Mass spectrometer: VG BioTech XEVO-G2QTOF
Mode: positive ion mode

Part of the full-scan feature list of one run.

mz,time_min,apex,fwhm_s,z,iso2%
182.988,10.26,4.2e2,1,-,-
131.535,10.26,3.5e2,1,-,-
112.522,10.27,4.3e2,1,-,-
186.980,10.27,5.6e2,3,-,-
182.985,10.27,4.8e2,3,-,-
171.149,10.27,4.1e2,1,-,-
140.996,10.28,3.9e2,3,-,-
186.959,10.28,3.1e2,2,-,-
110.522,10.28,2.8e2,1,-,-
109.520,10.29,3.1e2,1,-,-
149.988,10.29,3.5e2,1,-,-
126.972,10.29,3.2e2,1,-,-
141.959,10.29,3.5e2,2,-,-
141.982,10.29,3.3e2,2,-,-
100.510,10.29,2.9e2,1,-,-
143.959,10.30,3.7e2,1,-,-
131.535,10.30,3.9e2,1,-,-
140.999,10.30,2.8e2,1,-,-
171.150,10.30,2.6e2,1,-,-
154.970,10.30,2.6e2,2,-,-
187.128,10.31,2.7e2,0,-,-
186.956,10.32,4.2e2,4,-,-
149.988,10.32,3.6e2,1,-,-
284.911,10.32,3.1e2,2,-,-
100.511,10.33,2.6e2,1,-,-
156.992,10.33,2.6e2,2,-,-
186.958,10.33,3.0e2,2,-,-
126.972,10.34,3.1e2,3,-,-
182.983,10.34,4.8e2,1,-,-
141.957,10.34,2.7e2,2,-,-
186.980,10.35,5.2e2,0,-,-
141.982,10.35,4.0e2,1,-,-
195.996,10.35,5.6e2,2,-,-
113.019,10.36,4.8e2,1,-,-
276.055,10.36,3.1e2,1,-,-
141.960,10.37,3.0e2,3,-,-
154.989,10.37,2.6e2,3,-,-
110.521,10.37,3.6e2,1,-,-
279.164,10.37,5.1e2,2,-,-
154.965,10.38,2.9e2,1,-,-
186.982,10.38,5.2e2,2,-,-
149.989,10.38,3.7e2,1,-,-
126.971,10.38,3.3e2,2,-,-
171.149,10.38,3.0e2,2,-,-
186.960,10.39,2.6e2,1,-,-
317.113,10.40,5.0e2,1,-,-
140.996,10.40,4.2e2,2,-,-
108.020,10.40,3.0e2,0,-,-
186.955,10.41,3.0e2,4,-,-
126.972,10.41,3.1e2,1,-,-
205.086,10.41,6.3e2,3,-,-
141.984,10.41,3.6e2,1,-,-
276.050,10.41,2.6e2,2,-,-
285.165,10.42,3.1e2,1,-,-
114.016,10.42,2.9e2,2,-,-
143.958,10.42,2.6e2,1,-,-
317.120,10.42,6.0e2,1,-,-
113.021,10.42,3.2e2,1,-,-
186.958,10.42,3.0e2,1,-,-
317.115,10.43,5.6e2,1,-,-
182.987,10.43,4.8e2,1,-,-
301.141,10.43,4.2e2,3,-,-
140.992,10.43,3.5e2,1,-,-
182.984,10.44,6.2e2,1,-,-
285.168,10.44,2.8e2,1,-,-
156.989,10.44,2.8e2,1,-,-
131.534,10.44,3.4e2,1,-,-
143.961,10.45,3.2e2,2,-,-
154.969,10.45,3.6e2,2,-,-
178.993,10.45,2.9e2,1,-,-
140.995,10.46,4.8e2,3,-,-
131.531,10.46,4.1e2,0,-,-
100.510,10.46,3.5e2,2,-,-
131.531,10.47,3.1e2,1,-,-
109.523,10.48,2.6e2,1,-,-
182.986,10.48,4.4e2,1,-,-
154.966,10.49,3.9e2,1,-,-
126.969,10.49,3.0e2,1,-,-
154.992,10.49,2.7e2,1,-,-
158.959,10.50,3.4e2,1,-,-
171.151,10.50,3.6e2,2,-,-
140.996,10.50,4.6e2,1,-,-
109.522,10.50,2.7e2,1,-,-
113.016,10.51,5.6e2,2,-,-
149.987,10.51,3.8e2,4,-,-
141.981,10.51,3.4e2,1,-,-
186.955,10.51,3.2e2,1,-,-
156.991,10.51,3.1e2,1,-,-
171.146,10.52,2.9e2,1,-,-
182.987,10.53,4.6e2,1,-,-
149.022,10.53,4.5e2,1,-,-
154.967,10.53,4.0e2,3,-,-
126.972,10.53,4.2e2,2,-,-
108.024,10.53,2.9e2,1,-,-
149.024,10.54,4.9e2,3,-,-
131.534,10.54,3.6e2,1,-,-
149.028,10.55,2.8e2,1,-,-
178.991,10.55,4.2e2,1,-,-
156.990,10.55,2.8e2,2,-,-
224.991,10.55,2.7e2,1,-,-
110.521,10.55,3.6e2,1,-,-
154.990,10.55,2.8e2,1,-,-
149.987,10.56,3.4e2,2,-,-
140.998,10.56,3.4e2,1,-,-
141.983,10.58,4.7e2,2,-,-
284.910,10.58,3.4e2,2,1,-
171.149,10.58,3.0e2,3,-,-
201.975,10.58,3.2e2,1,-,-
178.991,10.58,3.2e2,2,-,-
137.963,10.59,3.6e2,1,-,-
182.986,10.60,4.4e2,6,-,-
143.960,10.60,3.3e2,2,-,-
141.959,10.60,2.6e2,2,-,-
153.959,10.61,2.8e2,2,-,-
100.509,10.62,3.1e2,1,-,-
284.911,10.62,2.6e2,2,-,-
156.990,10.62,2.6e2,3,-,-
141.958,10.62,3.2e2,2,-,-
158.961,10.63,3.9e2,2,-,-
142.989,10.63,2.7e2,1,-,-
154.967,10.63,3.8e2,1,-,-
183.963,10.63,3.0e2,1,-,-
154.989,10.63,2.8e2,1,-,-
149.988,10.64,3.7e2,3,-,-
154.969,10.64,3.3e2,0,-,-
131.534,10.65,4.0e2,2,-,-
171.148,10.65,2.8e2,2,-,-
154.967,10.66,5.3e2,1,-,-
178.991,10.66,2.9e2,4,-,-
149.990,10.66,3.0e2,1,-,-
110.521,10.66,3.0e2,1,-,-
126.973,10.66,2.8e2,2,-,-
224.986,10.66,2.7e2,1,-,-
182.986,10.67,4.1e2,1,-,-
141.981,10.67,2.8e2,2,-,-
156.992,10.67,2.8e2,4,-,-
158.963,10.68,5.1e2,1,-,-
224.990,10.68,3.5e2,2,1,-
114.017,10.68,3.2e2,2,-,-
140.996,10.68,5.0e2,5,-,-
141.985,10.68,3.7e2,1,-,-
154.967,10.69,3.8e2,4,-,-
110.521,10.69,3.3e2,2,-,-
149.987,10.69,3.2e2,3,-,-
100.509,10.69,3.1e2,1,-,-
143.960,10.69,3.9e2,3,-,-
182.983,10.69,3.6e2,1,-,-
111.526,10.69,3.0e2,1,-,-
140.993,10.71,3.0e2,2,-,-
186.956,10.71,4.0e2,1,-,-
131.532,10.71,3.3e2,1,-,-
141.958,10.71,2.7e2,1,-,-
224.991,10.72,4.2e2,1,-,-
113.018,10.72,4.0e2,1,-,-
126.972,10.73,3.6e2,2,-,-
149.025,10.75,3.3e2,0,-,-
195.998,10.75,3.7e2,1,-,-
110.522,10.76,3.5e2,2,-,-
154.991,10.76,3.1e2,1,-,-
186.955,10.76,2.7e2,2,-,-
113.017,10.76,4.3e2,5,-,-
131.534,10.76,3.0e2,1,-,-
223.990,10.77,5.9e2,3,-,-
158.961,10.77,3.9e2,3,-,-
141.985,10.77,2.9e2,1,-,-
182.965,10.78,3.7e2,1,-,-
195.995,10.78,4.6e2,1,-,-
112.520,10.78,4.4e2,1,-,-
186.957,10.79,3.9e2,1,-,-
171.150,10.79,3.8e2,1,-,-
182.987,10.79,5.4e2,1,-,-
284.913,10.79,2.9e2,0,-,-
131.534,10.80,3.8e2,0,-,-
186.956,10.80,2.7e2,1,-,-
112.522,10.80,2.7e2,1,-,-
223.986,10.80,4.5e2,1,-,-
195.992,10.81,3.8e2,1,-,-
171.148,10.81,2.8e2,1,-,-
141.958,10.81,2.9e2,2,-,-
182.962,10.82,5.5e2,1,-,-
140.995,10.82,2.7e2,0,-,-
223.989,10.83,4.2e2,1,-,-
141.982,10.83,2.9e2,2,-,-
131.534,10.83,2.7e2,1,-,-
110.520,10.84,3.5e2,1,-,-
139.992,10.84,3.8e2,1,-,-
279.087,10.84,2.6e2,1,-,-
101.071,10.85,2.8e2,1,-,-
368.422,10.85,4.2e2,0,-,-
279.098,10.85,3.5e2,1,-,-
284.913,10.85,3.6e2,1,-,-
550.430,10.86,5.5e2,2,-,-
368.435,10.86,3.2e2,1,-,-
113.018,10.86,2.7e2,1,-,-
368.426,10.86,3.2e2,1,-,-
546.403,10.88,2.7e2,0,-,-
284.910,10.88,4.6e2,1,-,-
113.016,10.88,3.8e2,2,-,-
279.094,10.88,4.9e2,2,-,-
223.988,10.89,6.2e2,4,-,-
